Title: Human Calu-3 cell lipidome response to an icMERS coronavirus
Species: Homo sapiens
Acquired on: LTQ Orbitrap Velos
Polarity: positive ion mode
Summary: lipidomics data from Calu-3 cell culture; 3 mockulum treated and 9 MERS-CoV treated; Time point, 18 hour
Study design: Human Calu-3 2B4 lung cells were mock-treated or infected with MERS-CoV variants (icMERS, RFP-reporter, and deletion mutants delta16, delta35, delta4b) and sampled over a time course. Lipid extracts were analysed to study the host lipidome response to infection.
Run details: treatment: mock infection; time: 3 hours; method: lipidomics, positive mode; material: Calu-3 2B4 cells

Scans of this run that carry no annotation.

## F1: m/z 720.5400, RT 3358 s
strong (>30%): 579.6090
medium (5-30%): 578.6553 184.0205 577.6336

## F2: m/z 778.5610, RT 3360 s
strong (>30%): 388.2927 389.2958 387.2895
medium (5-30%): 719.4952 391.2797 184.0735 390.2770 778.5697 392.2820 146.9818
weak (<5%): 595.5162

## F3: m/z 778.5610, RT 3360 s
strong (>30%): 391.3361 390.3343 392.3236 388.3321 760.6751
medium (5-30%): 389.3500 387.3228 719.5445 637.6576 759.7752

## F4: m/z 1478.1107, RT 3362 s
strong (>30%): 718.6042 760.6088 692.5994
medium (5-30%): 786.7122 732.7111 774.5742 744.7205 943.8320 1419.2898 969.8538 761.6475 759.6791
weak (<5%): 746.7743

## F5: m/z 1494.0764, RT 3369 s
strong (>30%): 761.7076 734.7186 760.6641 735.7052
medium (5-30%): 733.7415 775.7035 762.7849 1436.2848 776.7140 777.6425 774.7581 749.6584 732.6708 748.8284

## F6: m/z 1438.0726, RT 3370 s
strong (>30%): 578.6323 577.6343 719.6151 579.5972 718.5681 720.6054

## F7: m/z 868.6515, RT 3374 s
strong (>30%): 810.6335 683.6840
medium (5-30%): 809.6009 850.7219
weak (<5%): 851.8016 685.5840 808.5458

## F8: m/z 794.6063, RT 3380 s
strong (>30%): 653.5773 184.0303
medium (5-30%): 652.6785 734.5622

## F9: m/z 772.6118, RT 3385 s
strong (>30%): 184.0383 729.5963
medium (5-30%): 185.0112 631.6238 712.6295 649.6439
weak (<5%): 414.3646 186.0276

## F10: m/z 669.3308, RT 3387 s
strong (>30%): 295.3122 652.2296 340.0113
medium (5-30%): 277.2742

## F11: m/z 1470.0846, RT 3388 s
strong (>30%): 603.6063 744.7274 726.6350
medium (5-30%): 364.3479 585.5898 967.0580 743.9689 1470.0851

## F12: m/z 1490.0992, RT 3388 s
strong (>30%): 604.6487 745.6427 603.6463 744.6727 605.7021 746.7123

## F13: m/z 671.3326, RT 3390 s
strong (>30%): 654.1814 295.3471
medium (5-30%): 297.2844 342.0258 296.3278 340.1039 341.0434 277.3299
weak (<5%): 652.5605

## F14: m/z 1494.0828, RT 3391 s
strong (>30%): 603.5862 750.5812 744.6257 760.5990 734.7325
medium (5-30%): 768.6256 392.2865 995.0076 733.6959 775.7114 774.8158 732.7477 748.7554 364.2952

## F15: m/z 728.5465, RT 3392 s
strong (>30%): 365.2718 364.3087 366.2415
medium (5-30%): 710.6286 363.3242
weak (<5%): 587.7066

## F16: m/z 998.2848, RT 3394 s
strong (>30%): 963.1593 429.1192 503.0939 355.0845 281.0626
medium (5-30%): 371.1411 341.0379 445.1589 267.0302 961.6567 359.1041 284.9857 298.9894 725.1642

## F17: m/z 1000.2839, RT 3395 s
strong (>30%): 965.1219 431.2106 429.1348
medium (5-30%): 355.1146 505.1490 503.1182 504.1104 430.1026 356.0681 357.1756 281.1092 447.1541 371.1167 341.1287

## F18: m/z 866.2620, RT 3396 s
strong (>30%): 184.0735 355.0693
medium (5-30%): 237.0793 185.0766 357.0690 356.0696 285.0091 341.0169 186.0774 299.0624 343.0177 361.0247 281.0520 239.0763

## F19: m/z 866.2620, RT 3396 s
strong (>30%): 817.0888 355.0723 357.0806 831.2361 356.0620
medium (5-30%): 505.1342 431.1125 579.1324 429.1791 371.0966 447.1315 281.1324 445.2552 430.1569

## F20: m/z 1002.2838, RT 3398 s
strong (>30%): 967.3452 505.1972 431.1605 430.1487 966.7010
medium (5-30%): 357.1172 429.1101 283.1064 432.2435 504.2274 506.2689 356.1595 281.1568 355.1006

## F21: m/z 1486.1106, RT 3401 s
strong (>30%): 768.8207 769.8349 718.7473 719.7646 627.6467 628.5974
medium (5-30%): 577.7188 782.7540 578.6799 768.1240 732.8024 341.3762

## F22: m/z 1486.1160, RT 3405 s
strong (>30%): 768.6182 718.6925
medium (5-30%): 577.6711 732.7592 782.7444 627.7179 951.8264
weak (<5%): 1427.2738

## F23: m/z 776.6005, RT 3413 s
strong (>30%): 184.0110
medium (5-30%): 184.9756 390.2535
weak (<5%): 387.2969

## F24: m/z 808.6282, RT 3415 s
strong (>30%): 184.0733
medium (5-30%): 146.9819 625.5166 603.5347

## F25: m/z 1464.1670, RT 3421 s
strong (>30%): 720.6480 744.6378
medium (5-30%): 758.6443 719.6970 745.6594 734.6847 927.6798 718.6556 746.6650 1405.1331 903.7252

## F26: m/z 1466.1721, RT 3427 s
strong (>30%): 721.6962 720.7127 746.6865 745.7115 722.6733 744.7132
medium (5-30%): 759.7363 735.7327 760.7067 734.7133 1407.2233 929.7502 928.7518 758.6891

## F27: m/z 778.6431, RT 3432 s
strong (>30%): 184.0733 186.0777 185.0770
medium (5-30%): 187.0810 637.5083 462.3338
weak (<5%): 490.3689

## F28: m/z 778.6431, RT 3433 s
strong (>30%): 637.6338
medium (5-30%): 390.3372 392.3434 391.2969 184.0096 760.7590 393.3379 523.4209 389.3379 497.3776 394.3290 185.0065 490.4075 593.6581

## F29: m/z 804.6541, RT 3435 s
strong (>30%): 184.0732 649.5167 605.5505 185.0769
medium (5-30%): 186.0775 627.5344 120.9659 341.3044 146.9817 178.0240 747.4935 663.5295 745.5126
weak (<5%): 187.0821

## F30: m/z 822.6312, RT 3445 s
strong (>30%): 183.9939 763.5641
medium (5-30%): 639.6120 184.9409

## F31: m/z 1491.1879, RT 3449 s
strong (>30%): 746.6818 747.6581 745.6920 744.6533
medium (5-30%): 759.6996 758.6588 761.6777 760.6951 1432.0415 928.6973 927.7285 929.7245
weak (<5%): 720.6391 930.7450

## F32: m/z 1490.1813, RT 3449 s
strong (>30%): 746.5986 744.6379
medium (5-30%): 758.6237 760.6562 927.6677
weak (<5%): 1431.0780 929.7096

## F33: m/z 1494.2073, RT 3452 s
strong (>30%): 747.7090 746.7040 748.6786
medium (5-30%): 761.7117 930.7700 760.6687 762.7266 1435.1824 931.7463
weak (<5%): 929.6869

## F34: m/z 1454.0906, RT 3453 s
strong (>30%): 752.6327 364.3027 702.6202
medium (5-30%): 389.3136 924.8420 974.9020 611.6206 751.7482 561.5999
weak (<5%): 734.6602

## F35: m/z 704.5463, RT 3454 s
strong (>30%): 365.3106 364.3272 366.2982 340.3328
medium (5-30%): 686.6517 685.6393 339.3465 341.3310 391.3723 390.3235
weak (<5%): 392.3539

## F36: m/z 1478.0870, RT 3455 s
strong (>30%): 746.8215 776.6036 732.6560
medium (5-30%): 392.3191 760.7617 702.7250 915.7244 385.3020 718.6376 746.1655 734.7095 952.9087 998.8187 635.6687

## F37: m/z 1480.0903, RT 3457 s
strong (>30%): 746.6940 734.6824 747.7512 748.7212 760.6870 720.7098
medium (5-30%): 733.7001 732.6127 778.7427 774.6988 761.6995 762.7122 777.5555 745.8542

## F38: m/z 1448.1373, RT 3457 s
strong (>30%): 747.7346 748.7067 746.6874
weak (<5%): 718.7783

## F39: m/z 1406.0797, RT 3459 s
strong (>30%): 339.2892 340.2927
medium (5-30%): 364.2607 341.2949 365.2628 279.2690 135.1164 266.2838
weak (<5%): 95.0852 121.1010 280.2713 265.2493 109.1008

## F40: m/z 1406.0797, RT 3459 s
strong (>30%): 703.6051 702.5767 704.5826 364.2571
medium (5-30%): 365.2521 926.8047 925.8203 339.2739 562.5503 561.5451 340.2475 924.8418 563.5913 685.5710

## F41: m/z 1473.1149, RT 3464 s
strong (>30%): 772.6520 770.7704 630.5945 631.6658 771.7515 629.7179
medium (5-30%): 821.6321 1175.8892 1233.9397 1171.6675 995.0320 1300.4711 744.6675 728.8367

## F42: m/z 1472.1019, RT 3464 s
strong (>30%): 770.7543 629.6371
medium (5-30%): 702.6245 992.8588 769.8772 1454.1472 768.7462 364.4312 1411.2369 701.8298

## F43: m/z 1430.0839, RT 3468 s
strong (>30%): 728.5398 702.5922 950.7671 390.2673
medium (5-30%): 364.2509 339.2859 587.5684 561.5665
weak (<5%): 710.5917

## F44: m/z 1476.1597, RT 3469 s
strong (>30%): 744.7216 732.5938 746.8268 758.8501
medium (5-30%): 772.6625 704.7053 730.6171 630.7051 1417.3488 868.8704 856.8274 773.7462 770.7601 716.7017

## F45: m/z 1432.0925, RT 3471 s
strong (>30%): 729.6029 728.5603 703.5992 730.6082 390.2460 952.8253 704.6549 951.8378 702.5829
medium (5-30%): 391.2582 364.2259 339.2169 563.5853 950.7827

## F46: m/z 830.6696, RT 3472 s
strong (>30%): 631.6688 771.6794 645.6790 183.9857 668.8030
medium (5-30%): 812.8718 772.7161 689.7200 707.7091 774.4863 787.6076 813.7231 661.7305 647.5805

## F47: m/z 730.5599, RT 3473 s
strong (>30%): 391.2951 392.2787 390.2972
medium (5-30%): 712.5902 340.2818 339.2973 341.3003

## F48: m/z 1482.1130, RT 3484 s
strong (>30%): 720.6489 762.6105
medium (5-30%): 734.6735 747.7445 719.7307 735.7053 776.6926 748.6991 945.7688 1423.2354 736.7409 746.8469 763.6702 764.7042

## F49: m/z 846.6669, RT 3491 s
strong (>30%): 788.7094 787.6392 183.9963 661.7710
medium (5-30%): 705.6913 786.6506
weak (<5%): 660.8979 552.4761

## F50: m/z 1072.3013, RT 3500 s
strong (>30%): 355.0790 1037.2913 429.1069 503.1149
medium (5-30%): 1036.4856 281.0115 371.1185 445.1629 340.9929 577.1865 266.9941 325.0512 519.1729
weak (<5%): 298.9923

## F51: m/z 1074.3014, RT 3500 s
strong (>30%): 1039.2572 355.1044
medium (5-30%): 429.1251 356.0751 505.2079 503.2552 281.0341 357.1737 430.1562 431.1165 371.2368 504.2125 341.1204 445.2572

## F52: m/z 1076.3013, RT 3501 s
strong (>30%): 1041.1499 355.0503 357.0519 356.0255
medium (5-30%): 431.1788 505.1679 358.1252 430.1432 429.1602 1040.0865 506.1173 281.0855 343.0620 373.1668

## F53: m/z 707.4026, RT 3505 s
strong (>30%): 351.3103 321.9957 690.4238
medium (5-30%): 333.3410 689.7090 183.9836 609.5573 587.5657

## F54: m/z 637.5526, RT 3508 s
strong (>30%): 307.2693
medium (5-30%): 619.6040 581.2881 311.2225 305.2965
weak (<5%): 601.6481

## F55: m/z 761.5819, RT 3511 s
strong (>30%): 183.9888 294.2855
medium (5-30%): 184.9827 295.2718
weak (<5%): 296.2856

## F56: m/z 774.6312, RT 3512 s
strong (>30%): 731.5846 184.0309
medium (5-30%): 633.6193 185.0099 414.3297 651.6332
weak (<5%): 481.3607

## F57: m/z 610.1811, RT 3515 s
strong (>30%): 355.0699 221.0845
medium (5-30%): 281.0514 285.0098 400.9846 149.0450 299.0617 266.9991 415.0370 239.0952 147.0657
weak (<5%): 418.9952

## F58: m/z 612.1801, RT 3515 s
strong (>30%): 357.0676 355.0699 356.0704
medium (5-30%): 221.0844 281.0511 149.0449 417.0344 402.9820 283.0481 223.0807 285.0097 299.0613 222.0849 239.0951

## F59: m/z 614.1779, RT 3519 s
strong (>30%): 357.0676 359.0653 358.0679 223.0807 221.0843 287.0067
medium (5-30%): 356.0705 149.0448 283.0486 355.0695 268.9960 301.0589 222.0848 404.9793

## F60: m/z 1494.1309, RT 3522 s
strong (>30%): 606.6138 605.6003 747.6132 746.5947 607.6078 748.5918

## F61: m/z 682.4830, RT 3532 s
strong (>30%): 665.5602 664.7324 311.2751
medium (5-30%): 297.3510 398.3055 536.5480 274.0742 397.4679 442.3365 283.2953 171.0414 396.4256 663.7706 622.5502

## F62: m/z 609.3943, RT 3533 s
strong (>30%): 355.0695 497.2719 221.0842 496.2687
medium (5-30%): 285.0099 281.0510 441.2096 400.9843 266.9986 149.0448 553.3340 299.0610 440.2053 239.0950

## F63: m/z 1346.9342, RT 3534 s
strong (>30%): 1346.9226 1209.1038 998.8776 820.8013 450.2946 1318.0254 995.0786 1234.1306
medium (5-30%): 1038.8215 1328.5409 1113.1400 534.3914 1302.9398 1243.2852

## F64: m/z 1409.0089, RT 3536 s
strong (>30%): 552.0915 1297.1594 788.6992 768.9147 747.8165 810.8574 1111.2042 836.8196 811.5388 803.7551 998.0405 575.5224 1393.8835 814.8031

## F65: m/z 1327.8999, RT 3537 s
strong (>30%): 664.5182 663.5124 665.4992 608.4639 496.3002
medium (5-30%): 552.3646 607.4698 495.2687 551.3643 609.4316 497.2822 553.3582 439.2232 440.2049

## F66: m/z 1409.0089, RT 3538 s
strong (>30%): 769.9790 1322.4025 1348.1058 551.6351 776.5928 1321.1680 900.9050 645.8505 815.5715 692.7109 768.5895 811.7905 880.5880 1391.1213

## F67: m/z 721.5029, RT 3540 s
strong (>30%): 184.0352
medium (5-30%): 580.7684 185.0826 597.6715
weak (<5%): 703.6630 663.8114

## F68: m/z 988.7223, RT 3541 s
strong (>30%): 970.8516 646.6868 929.0517 826.7067
medium (5-30%): 810.7684 844.8723 808.9424 950.9351 664.8030 928.3130 732.7577 953.7760 410.1930 903.5604

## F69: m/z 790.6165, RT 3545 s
strong (>30%): 183.9880
medium (5-30%): 184.9479

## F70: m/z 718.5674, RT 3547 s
strong (>30%): 379.2932 378.3018 184.0139 380.2687 577.5950
medium (5-30%): 700.6360 340.2858 393.3214 339.2943 392.3270 699.6122 394.3132 341.3082 365.2965

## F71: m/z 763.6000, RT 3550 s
strong (>30%): 184.0145
medium (5-30%): 184.9779 664.5516
weak (<5%): 185.9653

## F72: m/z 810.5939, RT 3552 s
strong (>30%): 146.9819 184.0734 627.5324 605.5512
medium (5-30%): 751.5243 628.5361 606.5541 810.6029 752.5289 467.2538

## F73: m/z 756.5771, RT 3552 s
strong (>30%): 364.2926 365.2957 363.2894 697.5181
medium (5-30%): 184.0732 146.9817 393.2959 573.4789 551.5521 394.2986 392.2931 164.0080 551.4780 593.5505

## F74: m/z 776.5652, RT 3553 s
strong (>30%): 184.0733 733.5142
medium (5-30%): 164.0084 734.5174 635.5374 120.9661 465.2375 613.5557 385.2737 307.2996
weak (<5%): 636.5408 185.0769

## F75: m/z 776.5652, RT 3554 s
strong (>30%): 733.6024
medium (5-30%): 184.0275 635.6729 392.3483 414.3423 591.6605 732.9340 653.6664 385.3535

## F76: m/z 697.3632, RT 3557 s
strong (>30%): 323.3070 680.2719 340.0402
medium (5-30%): 305.3029

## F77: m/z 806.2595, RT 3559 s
strong (>30%): 184.0732 237.0793
medium (5-30%): 239.0758 238.0802 146.9818 185.0770 124.9997 91.0539
weak (<5%): 93.0695 186.0781

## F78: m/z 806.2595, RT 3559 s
strong (>30%): 757.2459 447.4312 606.7009 392.3727
medium (5-30%): 393.3745 446.4185 747.6448 787.7212 665.7155 237.0381 414.3813 413.3682 607.6978 418.4009

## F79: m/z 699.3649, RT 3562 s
strong (>30%): 682.2043 323.2955 325.3384 324.3246
medium (5-30%): 341.9778 340.0032 341.0943 306.3327 680.4959 307.3459
weak (<5%): 209.1773

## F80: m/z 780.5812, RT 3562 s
strong (>30%): 393.3337 639.6596 392.3419 418.3497 394.3271 762.6633 388.3298
medium (5-30%): 721.5690 387.3454 389.3395 421.3699 390.3386 761.6960 363.3343

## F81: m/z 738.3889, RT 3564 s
strong (>30%): 695.5426
medium (5-30%): 295.2947 294.3043 378.2914 400.2769 597.5745

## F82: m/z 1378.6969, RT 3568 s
strong (>30%): 1014.8049 1013.8412 851.7802 1361.7717 794.7258 1319.2291
medium (5-30%): 815.9503 1012.8486 1218.0186 813.8523 1190.7432 897.2778 406.0463 814.8496

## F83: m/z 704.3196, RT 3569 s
strong (>30%): 184.0018 364.2580 563.5546 365.2475 686.6655 366.2983
medium (5-30%): 685.7769 340.2560 392.3535 339.3153 378.3748 341.3646 390.2963 184.9938

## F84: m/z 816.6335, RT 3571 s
strong (>30%): 183.9662
medium (5-30%): 184.9345 757.5670 816.6385 186.0308 773.4557 693.5293

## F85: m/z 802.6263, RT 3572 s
strong (>30%): 183.9946 759.6440 758.6664
medium (5-30%): 661.6735 603.6095 660.6817
weak (<5%): 679.6635 184.9983 678.6900

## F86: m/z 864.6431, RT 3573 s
strong (>30%): 183.9472 804.6096
medium (5-30%): 805.6033 782.7117 679.6048 680.6969 681.6613

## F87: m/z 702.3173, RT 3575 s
strong (>30%): 364.2965
medium (5-30%): 339.3084 684.6598 392.3948

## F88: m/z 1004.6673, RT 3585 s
strong (>30%): 948.7532 986.9055 786.6588 550.3312
medium (5-30%): 820.7927 219.1094 384.2770 834.5441 881.6046 752.5995 365.3752 864.6729 944.5056 987.8320

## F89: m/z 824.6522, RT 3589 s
strong (>30%): 765.6531 183.9913 683.7038
medium (5-30%): 641.6501 682.7923 185.0036 764.8083
weak (<5%): 681.7128

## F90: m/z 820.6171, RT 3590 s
strong (>30%): 761.5453 184.0733
medium (5-30%): 637.5529 615.5704 820.6194 146.9819 679.5619 164.0084

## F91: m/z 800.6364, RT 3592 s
strong (>30%): 183.9911 757.5810
medium (5-30%): 659.6520 184.9714 740.5898 741.6014 782.8089
